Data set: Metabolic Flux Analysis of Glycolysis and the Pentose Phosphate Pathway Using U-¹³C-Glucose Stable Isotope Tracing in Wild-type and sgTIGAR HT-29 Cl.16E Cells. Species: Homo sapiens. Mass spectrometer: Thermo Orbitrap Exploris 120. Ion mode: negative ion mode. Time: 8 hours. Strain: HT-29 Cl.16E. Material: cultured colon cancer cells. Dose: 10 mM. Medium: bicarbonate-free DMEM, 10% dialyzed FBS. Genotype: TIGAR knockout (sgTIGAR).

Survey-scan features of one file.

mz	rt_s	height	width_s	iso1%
506.2888	33	1.5e6	4	28
786.5293	33	1.0e6	3	61
134.8947	33	7.3e5	4	-
538.3515	33	5.8e5	3	34
553.2767	33	5.3e5	4	-
885.5508	33	4.2e5	3	61
883.5344	33	3.9e5	2	54
267.1027	33	3.2e5	1	-
215.1653	33	3.0e5	2	-
881.5185	33	2.8e5	2	62
201.1496	33	2.4e5	2	-
367.1551	33	2.2e5	3	-
859.5351	33	2.1e5	2	66
784.5139	33	2.0e5	3	50
515.3088	33	2.0e5	3	-
564.3671	33	1.9e5	4	-
128.0354	33	1.8e5	44	-
835.5345	33	1.1e6	2	66
758.4978	33	1.0e6	3	52
478.2576	33	9.8e5	2	22
760.5141	33	9.7e5	2	49
566.3830	33	9.6e5	2	31
602.3465	33	8.7e5	2	32
626.3464	33	8.6e5	2	45
807.5032	33	7.9e5	2	52
628.3623	33	7.4e5	2	34
492.3460	33	6.8e5	4	27
732.4823	33	6.5e5	2	44
297.1344	33	6.0e5	1	-
604.3625	33	6.0e5	2	27
583.3715	33	5.4e5	2	32
563.3466	33	5.4e5	2	32
335.1477	33	5.0e5	2	-
393.0448	33	4.9e5	1	-
833.5186	33	4.9e5	2	57
861.5507	33	4.5e5	2	46
568.3988	33	4.5e5	2	54
287.2228	33	4.1e5	2	-
509.2885	33	3.9e5	2	33
583.3360	33	3.6e5	2	34
662.3653	33	3.5e5	2	31
301.0154	33	3.2e5	9	-
504.2734	33	3.0e5	3	-
256.1919	33	2.7e5	1	-
508.3412	33	2.7e5	2	-
608.3933	33	2.5e5	3	-
864.5608	33	2.5e5	2	69
857.5188	33	2.4e5	2	60
863.5658	33	2.2e5	2	-
338.1222	33	2.2e5	1	-
810.5110	33	2.1e5	1	-
909.5500	33	2.1e5	3	48
481.2573	33	1.8e5	1	-
480.3097	33	1.8e6	2	23
464.3147	33	1.5e6	1	21
540.3672	33	1.2e6	2	26
506.3252	33	9.5e5	2	29
375.0342	33	9.2e5	1	21
557.3565	33	8.7e5	2	31
303.0642	33	8.1e5	1	-
199.1340	33	7.0e5	3	-
401.0878	33	6.0e5	1	-
187.1339	33	5.9e5	2	-
578.3464	33	5.6e5	2	23
185.1183	33	5.6e5	2	-
277.0176	33	5.1e5	1	-
462.2990	33	5.1e5	2	26
255.1027	33	4.9e5	1	-
177.0921	33	4.8e5	1	-
566.3461	33	4.7e5	2	38
170.9884	33	4.6e5	1	-
514.3246	33	4.4e5	1	-
568.3624	33	4.4e5	2	31
636.3494	33	4.2e5	2	30
129.0921	33	4.1e5	1	-
557.3208	33	3.7e5	2	-
249.0322	33	3.3e5	1	-
571.4037	33	3.0e5	2	-
450.2990	33	3.0e5	2	-
600.3312	33	2.9e5	2	31
435.2517	33	2.8e5	2	-
163.0612	33	2.7e5	1	-
466.3304	33	2.4e5	2	-
305.0612	33	2.3e5	1	-
197.1183	33	2.3e5	2	-
513.2027	33	2.3e5	1	-
345.2282	33	2.1e5	1	-
535.3155	33	2.0e5	1	-
357.2217	33	1.9e5	1	-
94.0298	33	1.8e5	1	-
96.9696	33	1.8e5	2	-
543.3777	33	1.8e5	2	-
78.9590	33	1.7e5	2	-
498.2628	33	1.7e6	2	24
524.2784	33	1.6e6	2	33
221.0820	33	1.0e6	1	-
387.2120	33	9.9e5	1	-
699.4172	33	9.9e5	2	43
285.1262	33	9.1e5	1	19
526.3149	33	8.6e5	2	32
301.0991	33	8.4e5	1	-
296.0823	33	7.7e5	1	-
526.2945	33	6.3e5	2	-
452.2783	33	6.3e5	2	-
713.3969	33	5.9e5	2	43
639.3962	33	4.7e5	2	34
537.3311	33	4.6e5	2	25
365.1177	33	4.5e5	1	-
302.1024	33	4.0e5	1	-
527.2873	33	4.0e5	1	-
540.3306	33	3.7e5	2	-
173.1183	33	3.6e5	1	-
450.2071	33	3.5e5	1	-
502.2941	33	3.2e5	1	-
476.2783	33	2.8e5	2	-
343.2127	33	2.7e5	1	-
653.3756	33	2.6e5	2	-
287.1403	33	2.6e5	2	-
702.3917	33	2.4e5	2	-
227.1289	33	2.2e5	2	-
483.1695	33	2.2e5	1	-
123.9021	33	2.1e5	1	-
439.2934	33	2.1e5	1	-
529.3036	33	2.0e5	2	-
408.2238	33	1.9e5	2	-
136.0539	33	1.8e5	1	-
149.0608	33	1.8e5	1	-
339.0407	33	1.8e5	1	-
498.2895	34	1.0e6	2	32
450.2627	34	8.5e5	2	24
270.1170	34	7.2e5	2	-
135.0506	34	5.8e5	1	-
751.4338	34	3.8e5	2	-
171.1027	34	3.3e5	3	-
711.3810	34	2.6e5	2	-
777.4496	34	2.4e5	3	-
289.1017	34	1.2e6	2	13
418.0691	34	1.1e6	2	20
74.0070	34	9.1e5	2	-
333.0915	34	8.8e5	2	14
415.0945	34	3.7e5	2	-
171.0598	34	2.6e5	1	-
115.0401	34	2.0e5	3	-
188.0387	34	1.1e6	2	11
524.2989	34	2.3e5	6	-
112.9856	35	8.0e5	3	-
188.9863	36	3.3e5	2	-
116.9286	41	5.9e5	13	-
223.0284	42	1.5e6	82	-
116.9286	43	6.2e5	5	-
143.9915	43	2.9e5	15	-
141.0170	45	1.8e6	2	-
129.0558	46	1.8e6	2	-
116.9286	47	6.3e5	6	-
115.0765	47	2.0e5	7	-
182.0459	49	2.6e5	5	11
141.0170	50	1.8e6	4	-
119.9470	50	3.0e5	16	-
143.9914	50	2.8e5	1	-
111.0200	50	1.7e5	4	-
371.0595	51	4.4e5	14	-
142.0874	52	3.1e5	3	-
214.0333	52	6.4e5	8	8
211.0588	52	3.8e5	9	12
281.1007	53	2.2e5	5	13
142.0874	54	3.5e5	1	-
165.0782	54	3.0e5	6	-
149.0608	54	2.5e5	8	-
112.0517	54	3.4e5	1	-
143.9915	55	2.5e5	3	-
119.9470	55	3.2e5	4	-
142.0874	56	3.3e5	3	-
85.0043	56	3.2e5	3	-
169.0699	56	2.5e5	1	-
168.9894	56	5.2e5	4	-
143.9915	57	3.1e5	2	-
142.0874	58	3.6e5	2	-
138.0561	58	4.1e5	4	-
122.0612	59	4.1e5	4	10
119.9470	59	3.7e5	11	-
138.0563	59	3.8e5	2	9
143.9915	59	3.6e5	5	-
116.9286	60	7.5e5	11	-
85.0043	60	2.6e5	4	-
153.9816	62	3.3e5	2	-
183.0662	63	4.8e5	1	-
116.9286	63	6.2e5	2	-
80.9652	63	2.0e5	4	-
143.9915	64	3.4e5	3	-
85.0043	64	3.3e5	13	-
150.0561	64	5.8e5	4	-
134.8947	65	2.7e5	5	-
116.9286	65	6.5e5	6	-
438.0265	65	4.9e5	9	-
139.0765	65	3.8e5	2	-
168.9894	65	5.3e5	12	-
101.0608	65	3.9e5	9	-
376.0342	65	1.7e5	9	-
268.0439	66	2.8e5	4	10
457.0340	66	2.6e5	10	25
134.8947	66	2.5e5	9	-
460.0085	66	1.7e5	10	-
143.9915	67	3.3e5	1	-
375.0308	67	8.3e5	10	-
143.9915	68	3.2e5	2	-
115.0401	70	5.6e5	5	7
134.0472	70	5.5e5	2	-
119.9470	71	3.5e5	2	-
168.9894	72	4.7e5	7	-
135.0506	72	2.2e5	5	-
128.0717	72	1.9e5	7	9
134.0473	73	8.7e5	2	-
119.9470	73	3.5e5	2	-
143.9915	74	3.5e5	2	-
82.9541	74	2.2e5	2	-
119.9470	76	3.7e5	2	-
143.9915	77	3.8e5	2	-
248.0234	78	2.9e5	4	-
119.9470	78	3.7e5	4	-
168.9894	79	4.4e5	2	-
143.9915	79	3.8e5	2	-
143.9915	80	3.7e5	3	-
168.9894	81	4.3e5	1	-
126.9051	81	1.5e6	2	-
211.8826	81	2.3e5	2	-
85.0043	82	4.3e5	13	-
116.9286	82	5.6e5	4	-
522.2838	83	3.8e5	47	-
168.9894	84	4.6e5	4	-
119.9470	84	3.5e5	1	-
599.3212	85	1.8e5	40	-
143.9915	85	3.9e5	3	3
243.0623	85	3.2e5	4	-
597.3046	85	5.6e5	39	-
116.9286	86	5.8e5	2	-
143.9915	86	3.8e5	1	3
121.0295	87	5.4e5	2	-
223.0203	87	2.2e5	60	-
119.9470	88	3.2e5	2	-
112.0517	88	6.6e5	8	5
121.0295	88	5.9e5	4	8
192.0666	88	2.0e5	8	13
387.0261	88	1.8e5	36	17
143.9915	89	4.2e5	2	-
168.9894	89	4.3e5	3	-
134.8947	89	1.7e5	14	-
305.0231	90	3.1e5	41	-
273.1279	90	2.8e5	12	14
116.9286	91	5.3e5	6	-
85.0043	91	3.1e5	8	-
143.9915	93	4.3e5	4	-
195.0874	93	3.0e5	4	7
209.0455	94	2.2e5	4	12
101.0608	95	9.7e5	4	9
152.9112	95	2.6e5	1	-
171.8853	95	3.9e5	1	-
826.7867	96	3.5e5	3	-
73.0295	96	3.0e5	34	-
578.0578	96	1.8e5	4	-
203.0823	96	1.8e5	4	-
656.8314	96	9.3e5	4	-
817.0166	96	6.6e5	4	-
842.7604	96	4.8e5	3	-
917.9680	96	4.4e5	4	-
688.7792	96	3.5e5	3	-
241.8990	96	3.1e5	3	-
603.8018	96	2.7e5	4	-
927.7381	96	2.7e5	3	-
201.0709	96	1.9e5	4	-
162.9138	96	1.9e5	3	-
152.9114	96	1.4e6	3	-
225.9266	96	1.4e6	3	-
161.9136	96	1.3e6	3	-
197.9064	96	6.8e5	3	11
168.9894	96	6.3e5	13	-
203.0866	96	5.7e5	3	-
134.8947	96	5.5e5	3	-
417.8726	96	5.4e5	4	-
249.8920	96	3.9e5	3	-
115.9207	96	3.8e5	3	-
195.9060	96	3.1e5	3	-
136.8917	96	2.2e5	4	-
120.0316	96	2.1e5	35	-
401.8986	97	1.8e6	4	-
486.8763	97	1.3e6	4	-
202.0788	97	9.7e5	4	-
672.8054	97	8.3e5	3	-
757.7829	97	5.3e5	4	-
106.9185	97	5.1e5	3	-
663.0353	97	3.9e5	3	18
240.9021	97	3.6e5	3	-
773.7570	97	3.0e5	3	-
986.9712	97	2.9e5	3	18
858.7341	97	2.0e5	4	-
231.9435	97	1.8e6	4	-
571.8539	97	1.3e6	4	-
587.8277	97	8.9e5	4	-
316.9211	97	8.8e5	4	-
502.8502	97	8.1e5	4	-
647.0613	97	7.6e5	4	-
732.0389	97	7.6e5	4	19
741.8090	97	5.7e5	4	-
748.0130	97	4.5e5	4	14
832.9906	97	4.5e5	4	-
1002.9451	97	3.0e5	3	-
562.0838	97	2.5e5	4	21
332.8951	97	1.8e5	4	-
336.9846	97	2.3e5	2	-
101.0608	97	9.9e5	4	-
334.9780	97	6.9e5	2	11
901.9940	97	4.2e5	4	20
152.9114	98	8.2e5	2	-
171.8853	98	4.0e5	2	-
217.8782	98	2.4e5	2	-
119.9470	98	2.1e5	1	-
155.0736	98	2.0e5	1	-
143.9914	100	2.9e5	2	-
155.0737	100	2.8e5	5	-
119.9470	100	2.7e5	2	-
116.9286	100	4.5e5	35	-
237.0768	100	2.3e5	5	-
153.0670	101	7.3e5	5	11
240.0513	101	2.5e5	5	-
235.0700	101	5.9e5	5	-
158.0822	101	1.8e5	8	11
238.0446	101	7.4e5	5	10
110.9812	101	2.5e5	5	-
108.0067	101	2.1e5	5	-
119.9470	102	2.8e5	2	-
143.9915	103	3.2e5	3	-
85.0043	103	3.4e5	12	-
168.9894	103	3.8e5	2	-
119.9470	104	3.0e5	1	-
192.0611	105	2.0e5	6	-
168.9894	105	4.1e5	2	-
112.0517	105	3.2e5	3	-
73.0295	106	1.9e5	19	-
119.9470	106	3.1e5	3	-
143.9915	107	4.5e5	5	-
168.9894	107	3.9e5	3	-
143.9915	108	4.8e5	2	3
85.0043	109	2.5e5	4	-
151.0262	110	1.7e6	3	11
168.9894	110	3.8e5	3	-
247.9959	111	3.0e5	4	-
128.0354	111	1.8e5	35	-
163.0183	112	8.2e5	4	4
136.0074	112	6.7e5	4	4
168.9894	114	3.6e5	4	-
186.1136	114	1.7e5	5	11
143.9915	116	4.7e5	4	-
117.0558	118	2.0e5	5	-
90.0188	119	6.4e5	5	-
172.0219	119	1.8e5	3	-
168.9894	120	3.2e5	2	-
119.9470	121	2.3e5	2	-
174.9964	121	2.2e5	5	-
168.9894	122	2.9e5	6	-
160.9355	122	1.8e5	20	-
143.9914	123	5.1e5	1	-
203.0231	123	2.0e5	14	-
119.9470	124	2.5e5	3	-
143.9915	125	5.7e5	2	-
112.0517	125	3.4e5	25	-
217.0030	126	1.2e6	15	-
143.9915	126	5.6e5	1	-
235.9737	126	3.4e5	57	-
116.9725	126	1.8e5	8	-
85.0043	126	4.0e5	22	-
283.0286	126	1.9e5	17	-
201.0255	127	1.3e6	23	15
305.0231	127	4.2e5	28	9
143.9915	127	5.8e5	4	4
223.0201	127	2.8e5	30	-
234.9758	127	4.2e5	40	7
299.0062	128	1.7e5	16	13
387.0262	128	2.9e5	28	-
119.9470	128	2.5e5	5	-
217.0030	129	1.2e6	2	-
203.0231	129	2.1e5	33	-
168.9894	130	2.8e5	3	-
148.0485	131	2.7e5	1	-
72.0091	131	6.6e5	3	-
410.0809	131	3.6e5	7	-
192.0336	131	2.2e5	4	-
130.0510	131	4.6e5	4	-
328.0779	131	3.0e5	7	15
157.0619	131	2.1e5	4	-
247.0781	132	4.6e5	6	-
114.0561	132	2.6e5	7	-
143.0462	132	9.1e5	1	7
322.0609	132	3.1e5	6	18
72.0091	133	7.6e5	4	-
222.0303	133	5.9e5	6	13
620.1965	133	4.6e5	3	29
306.0834	133	3.8e5	6	14
296.0736	133	1.6e6	3	10
233.0779	133	1.4e6	3	9
433.1356	133	8.0e5	4	-
515.1387	133	7.0e5	5	22
